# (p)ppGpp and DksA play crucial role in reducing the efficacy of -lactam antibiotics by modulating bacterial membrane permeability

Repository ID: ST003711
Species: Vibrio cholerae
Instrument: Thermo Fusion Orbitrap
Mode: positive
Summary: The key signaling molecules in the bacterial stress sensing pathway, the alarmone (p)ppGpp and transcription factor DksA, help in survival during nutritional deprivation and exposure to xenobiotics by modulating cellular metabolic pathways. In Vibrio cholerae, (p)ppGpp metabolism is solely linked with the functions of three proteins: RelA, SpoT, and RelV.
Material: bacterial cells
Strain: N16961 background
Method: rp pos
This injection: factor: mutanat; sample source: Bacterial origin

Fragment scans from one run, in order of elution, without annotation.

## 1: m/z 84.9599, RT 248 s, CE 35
<pre>
51.8464 = 76
56.9651 = 100
58.2835 = 62
62.5092 = 73
68.3815 = 67
</pre>

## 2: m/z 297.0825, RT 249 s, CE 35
<pre>
55.0399 = 17
55.9283 = 16
73.0472 = 97
82.1117 = 16
91.0576 = 49
100.9967 = 21
159.1322 = 18
169.8957 = 19
224.1362 = 16
225.0431 = 30
267.0005 = 100
281.0516 = 83
283.0314 = 99
</pre>

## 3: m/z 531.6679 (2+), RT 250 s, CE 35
<pre>
72.0810 = 13
92.1605 = 8
136.0623 = 100
174.1535 = 7
187.0539 = 12
428.0388 = 52
484.2617 = 13
508.0056 = 25
531.6693 = 27
555.3356 = 21
556.3389 = 11
617.1810 = 8
635.3005 = 17
732.3586 = 7
</pre>

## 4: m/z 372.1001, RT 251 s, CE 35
<pre>
61.0107 = 5
73.0472 = 100
74.0468 = 14
74.0504 = 10
91.0579 = 78
92.0572 = 11
92.0609 = 6
268.0001 = 6
268.9792 = 20
269.9795 = 18
285.0108 = 40
286.0110 = 64
355.0717 = 9
356.0717 = 58
</pre>

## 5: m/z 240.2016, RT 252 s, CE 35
<pre>
72.0530 = 83
73.0473 = 84
181.9675 = 100
186.9268 = 95
</pre>

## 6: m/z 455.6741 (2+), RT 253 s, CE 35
<pre>
72.0812 = 20
136.0624 = 100
141.0486 = 8
239.1989 = 7
257.1805 = 6
283.1599 = 5
348.0720 = 17
412.2394 = 12
428.0387 = 37
429.0414 = 6
455.6755 = 15
483.3134 = 29
484.3168 = 8
563.2820 = 9
</pre>

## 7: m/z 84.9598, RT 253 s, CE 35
<pre>
60.8476 = 79
72.0137 = 66
80.0309 = 100
82.5902 = 70
</pre>

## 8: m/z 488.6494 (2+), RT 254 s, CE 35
<pre>
59.9104 = 13
96.9335 = 14
136.0623 = 100
172.0908 = 19
243.1643 = 17
269.1433 = 15
286.1715 = 16
319.1802 = 14
428.0389 = 32
469.2968 = 31
488.6505 = 21
508.0051 = 32
549.2634 = 19
903.0547 = 13
</pre>

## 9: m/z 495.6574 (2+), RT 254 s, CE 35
<pre>
72.0812 = 21
115.0330 = 6
136.0624 = 100
212.0858 = 6
257.1805 = 9
283.1600 = 8
410.0277 = 8
412.2394 = 12
428.0385 = 35
483.3133 = 28
484.3166 = 7
495.6592 = 23
508.0054 = 24
563.2798 = 22
</pre>

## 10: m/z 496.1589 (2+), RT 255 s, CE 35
<pre>
72.0812 = 21
115.0331 = 6
136.0623 = 100
137.0654 = 7
257.1806 = 8
410.0276 = 7
412.2392 = 9
428.0385 = 36
483.3130 = 19
484.3163 = 10
496.1611 = 12
508.0051 = 20
563.2804 = 19
564.2822 = 7
</pre>

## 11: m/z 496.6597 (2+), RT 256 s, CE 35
<pre>
72.0812 = 22
136.0623 = 100
137.0656 = 12
410.0269 = 7
412.2392 = 8
428.0385 = 30
429.0420 = 7
483.3132 = 15
484.3162 = 12
496.6607 = 9
508.0048 = 20
563.2789 = 9
564.2845 = 10
565.2787 = 7
</pre>

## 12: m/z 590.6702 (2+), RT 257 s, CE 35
<pre>
97.0290 = 31
126.0553 = 16
128.0711 = 20
138.0556 = 100
144.0659 = 17
168.0661 = 19
173.0925 = 59
186.0766 = 25
239.1031 = 17
302.1357 = 34
319.1627 = 15
388.6703 = 56
389.1723 = 21
448.2058 = 19
</pre>

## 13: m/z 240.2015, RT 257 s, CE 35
<pre>
54.5529 = 50
67.1788 = 46
67.3483 = 48
71.8352 = 49
74.3666 = 42
77.3336 = 42
77.3437 = 44
79.1766 = 45
81.1086 = 44
95.3854 = 45
119.2731 = 47
128.7181 = 47
131.1854 = 44
173.5356 = 100
</pre>

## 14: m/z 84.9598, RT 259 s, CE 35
<pre>
54.4713 = 85
56.8600 = 100
74.7909 = 93
</pre>

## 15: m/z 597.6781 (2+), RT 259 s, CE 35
<pre>
97.0290 = 49
126.0556 = 14
128.0712 = 17
138.0557 = 100
144.0661 = 21
168.0662 = 24
173.0928 = 57
186.0768 = 22
239.1036 = 15
302.1359 = 28
395.6786 = 59
396.1802 = 19
516.2322 = 24
605.2805 = 38
</pre>

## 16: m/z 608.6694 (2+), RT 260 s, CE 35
<pre>
128.0712 = 12
138.0555 = 10
173.0927 = 35
200.9332 = 27
239.1035 = 9
249.0492 = 12
296.9546 = 9
302.1357 = 18
329.0158 = 14
347.0263 = 18
426.9931 = 100
516.2321 = 12
605.2806 = 14
790.3492 = 8
</pre>

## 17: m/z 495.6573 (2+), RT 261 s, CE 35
<pre>
54.9427 = 9
58.9513 = 9
64.4168 = 11
72.0810 = 13
82.3846 = 10
136.0624 = 100
257.1796 = 9
373.0059 = 9
428.0384 = 36
483.3140 = 14
492.2086 = 12
495.6593 = 24
508.0051 = 16
563.2807 = 22
</pre>

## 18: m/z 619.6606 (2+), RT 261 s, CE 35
<pre>
97.0288 = 6
138.0554 = 8
173.0926 = 10
200.9332 = 24
249.0491 = 10
296.9544 = 10
329.0154 = 11
347.0269 = 16
350.9977 = 4
426.9931 = 100
427.9961 = 7
448.9760 = 20
812.3318 = 23
813.3345 = 7
</pre>

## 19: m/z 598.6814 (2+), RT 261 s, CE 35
<pre>
97.0289 = 55
128.0711 = 17
138.0555 = 100
139.0588 = 18
144.0661 = 20
168.0662 = 20
173.0927 = 57
186.0767 = 19
302.1355 = 20
395.6784 = 19
396.1800 = 31
396.6813 = 18
605.2805 = 23
606.2827 = 21
</pre>

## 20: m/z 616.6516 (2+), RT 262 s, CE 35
<pre>
97.0289 = 9
138.0556 = 49
144.0659 = 11
173.0929 = 8
186.0766 = 11
322.1168 = 13
379.1334 = 13
414.6523 = 100
415.1537 = 27
437.1383 = 7
442.9673 = 12
524.1179 = 9
616.6556 = 8
643.2268 = 13
</pre>

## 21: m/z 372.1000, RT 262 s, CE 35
<pre>
61.0107 = 5
73.0473 = 100
74.0468 = 15
74.0505 = 8
91.0579 = 76
92.0572 = 14
92.0608 = 6
268.9788 = 17
269.9792 = 25
285.0108 = 42
286.0110 = 63
300.0625 = 7
355.0707 = 8
356.0719 = 62
</pre>

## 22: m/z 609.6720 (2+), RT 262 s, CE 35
<pre>
97.0290 = 34
128.0712 = 14
138.0556 = 45
173.0928 = 40
200.9334 = 29
239.1033 = 10
296.9550 = 11
302.1356 = 18
329.0157 = 12
347.0272 = 14
426.9932 = 100
427.9976 = 25
428.9980 = 12
606.2845 = 10
</pre>

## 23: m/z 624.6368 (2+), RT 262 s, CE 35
<pre>
97.0289 = 72
128.0712 = 14
136.0625 = 17
138.0556 = 100
152.4133 = 16
168.0661 = 21
173.0924 = 24
186.0766 = 17
250.8817 = 17
328.8918 = 39
344.8986 = 19
346.9031 = 21
422.6392 = 30
458.9313 = 28
</pre>

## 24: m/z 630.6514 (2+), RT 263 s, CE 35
<pre>
97.0287 = 9
124.9376 = 5
138.0556 = 8
142.9480 = 7
173.5342 = 20
222.9153 = 17
347.0269 = 7
350.9980 = 13
426.9931 = 9
448.9754 = 100
449.9794 = 10
812.3307 = 20
813.3372 = 6
1261.3812 = 5
</pre>

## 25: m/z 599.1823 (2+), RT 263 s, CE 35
<pre>
97.0289 = 46
128.0710 = 14
138.0556 = 100
139.0590 = 27
144.0660 = 19
168.0663 = 19
173.0927 = 45
186.0767 = 16
302.1357 = 13
396.1795 = 26
396.6811 = 30
516.2321 = 13
605.2809 = 15
606.2838 = 21
</pre>

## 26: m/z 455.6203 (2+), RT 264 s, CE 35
<pre>
72.0812 = 21
98.0969 = 31
115.1232 = 6
136.0624 = 100
173.5362 = 5
261.1278 = 24
301.1702 = 10
332.1653 = 11
403.2389 = 32
404.2423 = 6
410.0277 = 8
428.0389 = 23
483.2076 = 7
508.0045 = 26
</pre>

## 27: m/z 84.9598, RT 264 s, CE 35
<pre>
53.3453 = 88
59.1707 = 99
66.6400 = 100
70.6709 = 77
72.7117 = 91
</pre>

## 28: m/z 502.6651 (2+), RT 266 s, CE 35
<pre>
72.0810 = 18
136.0623 = 100
159.1132 = 17
173.5484 = 10
200.1221 = 11
227.1395 = 9
271.1960 = 22
410.0284 = 12
426.2537 = 9
428.0389 = 31
497.3282 = 25
502.6666 = 25
508.0060 = 18
577.2971 = 23
</pre>

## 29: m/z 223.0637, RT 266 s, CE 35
<pre>
59.0154 = 13
73.0471 = 36
101.1085 = 14
149.0241 = 32
149.1324 = 13
156.1582 = 13
173.9198 = 12
209.0126 = 100
210.0844 = 14
223.0648 = 41
</pre>

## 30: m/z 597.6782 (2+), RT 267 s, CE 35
<pre>
97.0289 = 46
126.0555 = 14
128.0712 = 16
138.0555 = 100
144.0661 = 20
168.0662 = 22
173.0927 = 51
186.0768 = 20
239.1033 = 13
302.1358 = 22
395.6785 = 54
396.1801 = 19
516.2324 = 24
605.2806 = 36
</pre>

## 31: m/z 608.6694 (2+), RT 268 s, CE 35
<pre>
128.0710 = 9
173.0926 = 27
200.9331 = 20
239.1030 = 8
249.0487 = 13
296.9547 = 7
302.1355 = 14
329.0164 = 11
347.0261 = 13
426.9931 = 100
427.9966 = 7
516.2317 = 8
605.2806 = 9
790.3492 = 8
</pre>

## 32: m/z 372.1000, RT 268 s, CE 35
<pre>
70.0654 = 5
73.0472 = 100
74.0469 = 13
74.0504 = 9
91.0578 = 85
92.0572 = 13
92.0610 = 9
268.9785 = 16
269.9792 = 20
285.0108 = 33
286.0110 = 59
300.0641 = 6
355.0711 = 7
356.0720 = 51
</pre>

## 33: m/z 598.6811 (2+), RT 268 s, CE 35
<pre>
97.0289 = 50
126.0558 = 17
128.0710 = 20
138.0555 = 100
139.0586 = 19
144.0660 = 19
168.0660 = 26
173.0927 = 59
186.0771 = 23
395.6782 = 25
396.1801 = 29
516.2313 = 14
605.2806 = 22
606.2819 = 16
</pre>

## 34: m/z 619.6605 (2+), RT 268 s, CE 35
<pre>
97.0287 = 9
127.1689 = 8
149.9923 = 8
150.0031 = 8
200.9332 = 21
222.9153 = 10
249.0495 = 10
329.0158 = 13
347.0259 = 18
426.9931 = 100
448.9752 = 25
484.2060 = 8
812.3309 = 17
813.3250 = 10
</pre>

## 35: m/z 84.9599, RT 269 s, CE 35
<pre>
51.8920 = 100
54.6073 = 93
58.6899 = 99
</pre>

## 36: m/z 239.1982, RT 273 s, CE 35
<pre>
72.0811 = 39
73.0471 = 22
84.0814 = 20
84.1133 = 20
88.0919 = 18
123.0642 = 19
137.0001 = 17
153.9680 = 20
239.1990 = 100
</pre>

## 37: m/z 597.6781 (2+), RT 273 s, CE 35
<pre>
97.0289 = 46
126.0556 = 13
128.0712 = 17
138.0556 = 100
144.0661 = 20
168.0662 = 21
173.0928 = 51
186.0770 = 23
239.1035 = 14
302.1355 = 25
395.6786 = 54
462.2206 = 12
516.2322 = 25
605.2810 = 34
</pre>

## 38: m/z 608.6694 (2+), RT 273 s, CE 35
<pre>
128.0710 = 12
138.0553 = 7
173.0927 = 33
173.5461 = 7
200.9333 = 25
239.1033 = 7
249.0494 = 13
296.9543 = 8
302.1362 = 15
329.0149 = 10
347.0262 = 14
426.9932 = 100
516.2330 = 9
605.2804 = 11
</pre>

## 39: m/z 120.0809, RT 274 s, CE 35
<pre>
54.7560 = 55
56.6724 = 57
61.7405 = 49
63.3903 = 47
64.8338 = 54
71.9320 = 46
74.4428 = 47
79.8043 = 51
93.7464 = 49
120.0811 = 100
</pre>

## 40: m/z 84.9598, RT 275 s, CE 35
<pre>
50.5233 = 74
56.9650 = 100
57.2606 = 74
68.3885 = 79
69.0415 = 81
78.2047 = 74
</pre>

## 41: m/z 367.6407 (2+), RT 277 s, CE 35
<pre>
83.0607 = 8
84.0449 = 46
102.0552 = 26
108.5608 = 10
130.0502 = 28
148.0609 = 18
168.0659 = 17
214.0712 = 10
216.1140 = 100
217.1170 = 15
345.1571 = 9
362.1827 = 13
458.1787 = 13
474.2009 = 9
</pre>

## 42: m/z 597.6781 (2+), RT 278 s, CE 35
<pre>
97.0289 = 40
126.0555 = 16
128.0712 = 15
138.0555 = 100
144.0661 = 17
168.0663 = 17
173.0928 = 52
186.0768 = 21
239.1035 = 14
302.1358 = 26
395.6786 = 59
396.1807 = 23
516.2324 = 28
605.2812 = 29
</pre>

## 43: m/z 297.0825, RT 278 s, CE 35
<pre>
52.9319 = 18
73.0470 = 75
91.0576 = 24
208.2082 = 18
225.0439 = 42
267.0002 = 93
281.0524 = 60
283.0311 = 100
</pre>

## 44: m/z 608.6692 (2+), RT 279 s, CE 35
<pre>
128.0709 = 10
138.0551 = 10
173.0930 = 31
200.9333 = 31
216.9878 = 9
239.1034 = 11
249.0496 = 14
302.1358 = 18
347.0265 = 15
373.1737 = 8
426.9934 = 100
516.2316 = 8
605.2821 = 10
790.3508 = 9
</pre>

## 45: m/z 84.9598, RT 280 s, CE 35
<pre>
50.6840 = 98
53.1064 = 93
54.5390 = 92
73.2724 = 87
76.4338 = 100
</pre>

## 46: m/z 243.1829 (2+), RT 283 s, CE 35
<pre>
57.0703 = 18
62.0604 = 13
81.0704 = 23
84.0812 = 17
85.0653 = 18
102.0919 = 100
123.1175 = 28
145.0501 = 22
193.1391 = 60
193.6410 = 17
202.1082 = 48
243.1838 = 48
302.1975 = 13
345.2397 = 29
</pre>

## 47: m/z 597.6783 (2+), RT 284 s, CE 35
<pre>
97.0289 = 51
128.0714 = 20
138.0556 = 100
144.0660 = 20
168.0664 = 26
173.0928 = 58
186.0768 = 25
239.1035 = 12
302.1358 = 26
395.6787 = 57
396.1805 = 15
405.0117 = 15
516.2321 = 27
605.2809 = 46
</pre>

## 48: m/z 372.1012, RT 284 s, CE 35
<pre>
61.0108 = 5
73.0473 = 100
74.0466 = 16
74.0505 = 8
75.0264 = 5
91.0579 = 96
92.0572 = 15
92.0610 = 10
268.9793 = 18
269.9796 = 25
285.0105 = 39
286.0109 = 81
355.0714 = 14
356.0721 = 79
</pre>

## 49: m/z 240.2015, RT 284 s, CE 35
<pre>
55.0583 = 73
55.6113 = 70
56.3390 = 86
74.5404 = 76
96.1989 = 100
97.3267 = 71
107.3258 = 73
128.8396 = 84
153.1332 = 84
</pre>

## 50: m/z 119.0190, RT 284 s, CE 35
<pre>
63.0080 = 72
68.9825 = 78
89.1239 = 77
89.9221 = 65
91.0546 = 100
113.1349 = 83
</pre>

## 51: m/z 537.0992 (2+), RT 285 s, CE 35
<pre>
130.0505 = 6
136.0623 = 100
159.0593 = 7
177.0336 = 12
261.1272 = 5
293.1001 = 11
335.0857 = 5
410.0276 = 8
428.0384 = 32
437.1541 = 31
464.1300 = 6
508.0052 = 41
566.1976 = 28
567.1986 = 7
</pre>

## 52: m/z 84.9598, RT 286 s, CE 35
<pre>
53.6972 = 94
72.6292 = 100
81.0804 = 100
</pre>

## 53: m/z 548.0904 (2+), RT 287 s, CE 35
<pre>
136.0624 = 100
177.0331 = 7
312.0490 = 9
330.0614 = 11
334.0325 = 18
413.0592 = 12
428.0388 = 64
432.0103 = 15
437.1551 = 24
486.1091 = 10
529.9871 = 18
566.1966 = 21
668.1464 = 14
971.1630 = 7
</pre>

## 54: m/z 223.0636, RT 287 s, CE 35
<pre>
71.9857 = 14
73.0471 = 29
93.0701 = 21
99.1140 = 18
120.0581 = 20
126.9077 = 16
149.0233 = 39
170.0070 = 15
209.0125 = 100
223.0646 = 48
</pre>

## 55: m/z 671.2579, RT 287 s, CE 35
<pre>
120.9307 = 27
287.7538 = 23
297.7416 = 25
330.3386 = 22
341.2002 = 25
369.1288 = 35
398.0391 = 26
541.3108 = 26
544.9119 = 27
671.2596 = 100
</pre>

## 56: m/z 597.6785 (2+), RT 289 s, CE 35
<pre>
97.0289 = 44
126.0553 = 12
128.0710 = 15
138.0556 = 100
144.0660 = 22
168.0660 = 24
173.0926 = 57
186.0771 = 26
239.1033 = 13
302.1357 = 16
333.1783 = 13
395.6781 = 51
516.2315 = 23
605.2806 = 37
</pre>

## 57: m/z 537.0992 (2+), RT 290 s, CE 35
<pre>
130.0502 = 6
136.0623 = 100
159.0591 = 7
177.0334 = 13
261.1275 = 5
293.1001 = 12
410.0276 = 8
428.0389 = 34
437.1544 = 27
438.1565 = 7
464.1282 = 7
508.0054 = 39
566.1966 = 28
567.2003 = 6
</pre>

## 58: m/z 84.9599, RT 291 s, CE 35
<pre>
51.2955 = 87
52.3689 = 83
54.5811 = 100
63.0907 = 79
64.2392 = 92
75.5077 = 90
</pre>

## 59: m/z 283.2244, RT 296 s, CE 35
<pre>
54.0028 = 5
54.0044 = 5
69.0702 = 7
78.9335 = 6
81.0701 = 6
84.0812 = 6
93.0702 = 7
117.9601 = 6
121.1011 = 6
149.9463 = 6
160.9886 = 5
184.1735 = 6
265.9135 = 5
283.2254 = 100
</pre>

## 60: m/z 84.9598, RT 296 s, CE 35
<pre>
54.2699 = 81
64.5519 = 85
65.8769 = 86
66.3707 = 100
74.3755 = 74
</pre>
